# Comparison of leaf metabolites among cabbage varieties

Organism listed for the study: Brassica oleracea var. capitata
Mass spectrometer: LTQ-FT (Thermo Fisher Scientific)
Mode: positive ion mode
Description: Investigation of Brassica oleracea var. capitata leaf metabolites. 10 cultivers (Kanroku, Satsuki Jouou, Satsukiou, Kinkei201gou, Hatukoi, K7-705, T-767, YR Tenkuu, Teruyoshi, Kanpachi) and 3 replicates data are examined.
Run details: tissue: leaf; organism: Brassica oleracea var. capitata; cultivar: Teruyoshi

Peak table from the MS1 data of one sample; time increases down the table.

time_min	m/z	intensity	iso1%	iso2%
14.70	1102.621	1.1e4	-	-
14.75	818.412	1.7e4	86	-
14.75	471.097	7.0e3	-	-
14.83	519.170	2.3e4	-	-
14.83	249.206	1.6e4	-	-
14.83	224.185	1.2e4	-	-
14.83	198.185	9.4e3	-	-
14.86	442.206	3.7e4	-	-
14.86	429.132	2.7e4	-	-
14.89	385.106	2.6e4	-	-
14.89	316.085	1.7e4	-	-
14.89	551.852	1.5e4	-	-
14.93	391.284	1.0e4	-	-
14.96	381.035	1.6e4	-	-
14.96	195.087	8.9e3	-	-
14.96	294.263	8.9e3	-	-
14.96	143.118	7.9e3	-	-
15.04	224.185	1.4e4	-	-
15.04	541.281	1.3e4	-	-
15.07	609.302	2.1e4	-	-
15.07	198.185	1.0e4	-	-
15.07	309.997	9.5e3	-	-
15.10	470.356	2.3e4	-	-
15.10	381.035	2.0e4	-	-
15.10	551.351	1.9e4	-	-
15.10	294.263	9.1e3	-	-
15.10	380.041	7.2e3	-	-
15.10	274.006	5.9e3	-	-
15.13	221.092	7.8e3	-	-
15.13	469.347	6.3e3	-	-
15.13	611.215	6.2e3	-	-
15.16	346.095	4.0e4	-	-
15.16	1120.727	3.8e4	-	-
15.16	220.117	2.7e4	-	-
15.16	220.114	1.5e4	-	-
15.16	356.073	1.1e4	-	-
15.16	610.295	9.4e3	-	-
15.16	195.087	9.0e3	-	-
15.18	354.070	2.4e4	-	-
15.18	493.116	9.3e3	-	-
